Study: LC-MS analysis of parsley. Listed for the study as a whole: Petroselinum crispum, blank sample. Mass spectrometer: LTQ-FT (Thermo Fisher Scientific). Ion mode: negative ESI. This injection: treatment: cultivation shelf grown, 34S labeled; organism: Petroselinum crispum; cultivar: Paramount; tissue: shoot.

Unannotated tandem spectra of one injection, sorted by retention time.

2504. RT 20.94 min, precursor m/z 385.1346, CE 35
339.196; 100

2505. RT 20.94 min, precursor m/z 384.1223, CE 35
112.926; 52
113.989; 20
158.163; 19
174.995; 33
207.181; 58
208.137; 62
322.142; 36
323.663; 39
324.333; 35
366.284; 100

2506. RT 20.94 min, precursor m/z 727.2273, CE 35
225.151; 2
383.184; 7
384.249; 22
385.213; 2
387.170; 100

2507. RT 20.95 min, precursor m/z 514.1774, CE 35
171.099; 54
219.048; 52
349.357; 40
375.829; 31
382.993; 56
442.096; 77
468.108; 100

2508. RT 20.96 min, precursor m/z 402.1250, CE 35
221.905; 4
254.869; 4
286.129; 8
318.121; 4
356.067; 100
358.119; 3
372.194; 5
383.384; 8

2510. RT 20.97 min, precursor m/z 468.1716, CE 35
279.087; 14
320.121; 48
321.220; 27
339.180; 65
348.133; 14
362.181; 26
383.183; 48
384.094; 100
421.289; 17
422.205; 70

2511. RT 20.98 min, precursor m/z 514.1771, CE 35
340.244; 34
341.288; 16
342.295; 21
347.114; 13
358.916; 12
380.173; 19
392.070; 10
468.010; 100
470.482; 22
473.071; 26

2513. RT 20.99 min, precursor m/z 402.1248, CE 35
149.973; 4
180.078; 4
286.159; 2
311.829; 2
338.194; 4
340.093; 4
356.152; 100
358.402; 7
384.083; 30

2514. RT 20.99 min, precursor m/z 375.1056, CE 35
194.023; 1
241.212; 1
249.223; 3
287.077; 1
297.095; 2
314.892; 2
339.239; 100
357.407; 1

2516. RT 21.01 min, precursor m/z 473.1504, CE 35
340.286; 24
341.211; 33
342.232; 18
383.114; 90
387.248; 34
427.015; 100
428.300; 19
429.485; 18
437.227; 22
454.424; 16

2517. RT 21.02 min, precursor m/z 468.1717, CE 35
278.111; 16
320.131; 92
339.260; 100
360.958; 14
362.261; 34
383.269; 33
384.222; 47
421.205; 21
422.188; 42
436.218; 12

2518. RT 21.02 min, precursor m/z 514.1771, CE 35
173.057; 61
297.294; 22
342.130; 18
363.329; 20
395.237; 26
424.438; 73
428.134; 23
468.262; 41
482.142; 52
496.482; 100

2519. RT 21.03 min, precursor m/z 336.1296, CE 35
128.060; 100
153.045; 11
190.061; 26
202.141; 5
229.994; 20
245.976; 22
261.073; 25
294.234; 19

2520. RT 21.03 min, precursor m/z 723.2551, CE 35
365.008; 1
383.187; 100
385.088; 7
705.470; 2

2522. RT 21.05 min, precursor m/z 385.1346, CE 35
339.302; 12
340.210; 100

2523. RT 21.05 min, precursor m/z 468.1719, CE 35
278.153; 13
320.157; 57
333.155; 13
339.239; 100
361.134; 13
362.121; 38
381.272; 11
383.204; 63
384.094; 29
422.202; 50

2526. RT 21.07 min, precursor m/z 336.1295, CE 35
169.893; 25
190.920; 50
246.162; 48
247.273; 22
277.237; 42
292.300; 100

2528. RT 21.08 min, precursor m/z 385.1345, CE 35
339.156; 11
340.286; 100

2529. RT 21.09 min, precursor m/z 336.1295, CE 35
113.021; 15
127.873; 100
173.988; 22
229.925; 6
277.093; 19
292.285; 28
308.272; 10
322.015; 7

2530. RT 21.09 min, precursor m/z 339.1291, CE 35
100.906; 2
113.006; 2
161.057; 8
207.048; 100
208.053; 12
233.029; 2
293.134; 1

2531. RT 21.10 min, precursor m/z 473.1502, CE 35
269.252; 57
342.762; 50
352.692; 43
383.230; 100
389.132; 71
426.500; 43
427.127; 88
429.294; 39
443.153; 82
455.129; 64

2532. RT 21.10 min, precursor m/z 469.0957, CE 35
216.921; 7
260.924; 7
320.149; 19
339.182; 100
362.132; 14
383.047; 10
384.251; 10
385.200; 10
422.228; 9
423.065; 22

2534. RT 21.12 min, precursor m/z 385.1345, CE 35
339.179; 9
340.180; 100

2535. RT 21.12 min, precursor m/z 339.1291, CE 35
100.887; 2
113.025; 1
125.054; 1
158.968; 1
161.047; 7
162.045; 1
207.047; 100
208.053; 22
233.086; 2
293.113; 2

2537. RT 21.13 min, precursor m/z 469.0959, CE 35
320.073; 17
324.242; 7
339.275; 100
340.368; 7
362.181; 23
383.231; 9
384.372; 8
385.184; 18
422.193; 14
423.011; 21

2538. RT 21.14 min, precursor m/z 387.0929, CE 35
122.977; 2
137.912; 3
153.074; 24
196.975; 9
225.087; 25
267.013; 11
327.035; 3
339.106; 6
340.381; 21
341.281; 100

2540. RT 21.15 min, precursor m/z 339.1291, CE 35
101.006; 2
113.014; 2
124.998; 1
158.940; 1
160.988; 7
207.072; 100
232.963; 2
293.121; 1

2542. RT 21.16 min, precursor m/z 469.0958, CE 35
261.054; 8
277.940; 10
319.981; 26
321.174; 10
339.160; 100
362.171; 10
384.314; 7
385.056; 13
422.176; 22
423.182; 18

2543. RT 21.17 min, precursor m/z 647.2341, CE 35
265.158; 19
307.086; 28
416.934; 20
439.337; 100
477.370; 18
515.365; 44
587.273; 92
604.282; 14
605.280; 34
615.201; 74

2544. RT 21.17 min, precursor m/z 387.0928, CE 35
123.012; 4
137.877; 5
153.028; 29
197.084; 13
225.069; 36
267.132; 17
327.154; 3
339.283; 7
340.375; 25
341.185; 100

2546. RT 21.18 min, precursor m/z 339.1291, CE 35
100.982; 1
112.999; 2
161.060; 7
207.080; 100
233.050; 2
293.164; 2

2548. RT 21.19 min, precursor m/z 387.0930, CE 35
138.034; 2
153.051; 11
197.091; 6
225.005; 17
267.123; 5
297.116; 1
339.180; 12
340.168; 100
341.236; 83

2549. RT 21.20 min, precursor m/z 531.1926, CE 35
191.073; 100
299.010; 6
305.912; 5
369.266; 5
439.355; 29
444.129; 4
469.118; 8
476.695; 4
512.515; 4
513.370; 7

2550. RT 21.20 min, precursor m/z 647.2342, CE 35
265.156; 17
439.367; 100
457.127; 14
513.233; 16
515.380; 35
569.442; 30
585.257; 18
587.251; 99
605.283; 20
615.276; 44

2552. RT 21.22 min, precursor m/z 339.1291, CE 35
100.975; 2
112.930; 2
160.943; 6
207.054; 100
233.095; 2
293.079; 2

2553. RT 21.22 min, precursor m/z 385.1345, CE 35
137.963; 2
153.051; 8
197.087; 4
225.037; 13
267.122; 4
339.288; 7
340.185; 33
341.169; 100

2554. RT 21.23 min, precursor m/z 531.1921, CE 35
191.101; 100
263.016; 3
306.236; 3
369.310; 8
439.271; 22
470.431; 4
472.689; 3
484.893; 8
487.097; 8
513.474; 8

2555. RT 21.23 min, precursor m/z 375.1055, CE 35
137.081; 3
162.824; 2
202.999; 3
237.267; 5
245.053; 2
287.116; 6
339.206; 100
357.017; 5
358.201; 2
366.445; 2

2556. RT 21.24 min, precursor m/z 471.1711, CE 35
225.062; 3
263.059; 5
339.248; 10
341.239; 19
342.246; 5
384.914; 7
387.143; 92
400.368; 2
425.000; 100
453.427; 3

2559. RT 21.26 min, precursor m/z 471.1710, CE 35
225.057; 5
338.986; 18
341.254; 24
342.224; 8
385.097; 10
387.143; 86
411.192; 4
425.037; 100
452.390; 4
453.286; 5

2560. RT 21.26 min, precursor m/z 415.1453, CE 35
216.977; 29
271.127; 17
323.122; 95
325.301; 94
327.000; 24
339.282; 100
369.123; 98
371.019; 20
385.030; 31

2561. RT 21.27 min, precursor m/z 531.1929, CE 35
173.050; 6
191.180; 100
363.181; 11
369.038; 9
399.212; 23
439.211; 34
471.287; 8
485.095; 12
500.988; 10
513.260; 5

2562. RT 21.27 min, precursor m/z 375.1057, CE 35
180.988; 2
253.225; 1
268.973; 1
287.053; 6
339.249; 100
357.038; 2

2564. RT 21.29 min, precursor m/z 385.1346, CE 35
137.999; 1
152.978; 10
197.109; 5
225.082; 13
267.152; 5
339.199; 8
340.229; 45
341.135; 100

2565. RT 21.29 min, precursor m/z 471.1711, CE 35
335.113; 5
339.261; 26
341.178; 36
342.330; 12
353.021; 13
364.445; 6
384.919; 14
387.133; 100
424.755; 65
427.153; 7

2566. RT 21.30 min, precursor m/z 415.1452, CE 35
151.002; 7
207.106; 6
271.339; 4
277.063; 13
314.117; 12
323.093; 37
339.299; 100
342.947; 19
370.717; 7
397.375; 7

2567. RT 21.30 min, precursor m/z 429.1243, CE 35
172.992; 2
250.291; 2
251.011; 3
322.793; 2
339.210; 85
340.303; 6
341.190; 24
383.257; 100
388.062; 2
411.028; 7

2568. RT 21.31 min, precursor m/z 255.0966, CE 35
76.995; 13
87.036; 14
150.840; 12
166.978; 24
169.025; 100
170.988; 74
209.057; 50
210.985; 14
225.267; 22
227.230; 25

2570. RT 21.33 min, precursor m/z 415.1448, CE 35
250.967; 16
281.275; 26
287.252; 14
323.228; 96
325.180; 18
339.149; 100
341.312; 24
355.394; 16
369.280; 12
370.936; 24

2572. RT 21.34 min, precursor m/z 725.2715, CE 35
379.385; 3
383.226; 100
385.040; 9
430.003; 7
499.425; 2
516.084; 10
516.972; 23
554.914; 4
704.689; 15
705.356; 2

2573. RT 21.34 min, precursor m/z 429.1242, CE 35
227.186; 2
272.332; 1
297.255; 1
339.239; 100
340.204; 2
341.222; 18
382.144; 2
383.198; 75
385.191; 2
411.001; 2

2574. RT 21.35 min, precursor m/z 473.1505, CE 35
133.994; 44
201.191; 23
321.953; 54
385.311; 65
388.042; 31
410.965; 33
428.127; 95
429.504; 27
454.209; 100
455.658; 42

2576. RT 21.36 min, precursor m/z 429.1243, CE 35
297.018; 3
306.035; 4
329.101; 2
339.261; 100
341.279; 23
383.205; 83
385.004; 4
393.300; 2
410.352; 3
411.286; 3

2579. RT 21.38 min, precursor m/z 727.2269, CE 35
225.052; 2
267.012; 3
387.071; 100
388.091; 36
596.211; 2

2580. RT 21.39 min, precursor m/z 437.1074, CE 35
290.052; 31
308.268; 13
339.263; 29
353.061; 31
361.197; 17
391.231; 100
393.117; 12
394.019; 12
408.823; 28
418.997; 29

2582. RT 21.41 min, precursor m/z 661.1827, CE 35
453.222; 7
471.276; 75
513.136; 20
567.212; 10
585.253; 39
601.306; 6
617.401; 6
619.278; 10
629.219; 100
643.369; 22

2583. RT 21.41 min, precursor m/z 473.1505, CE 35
269.267; 33
270.255; 18
324.040; 44
342.404; 22
388.318; 100
411.003; 18
426.141; 23
427.415; 30
428.218; 93
455.393; 25

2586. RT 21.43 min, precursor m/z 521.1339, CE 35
233.036; 25
253.221; 40
394.949; 26
423.118; 61
433.138; 47
453.052; 41
474.971; 89
476.668; 100
485.117; 24
491.183; 41

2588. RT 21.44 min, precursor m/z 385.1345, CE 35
339.174; 100

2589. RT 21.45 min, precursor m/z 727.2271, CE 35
225.028; 2
387.119; 100
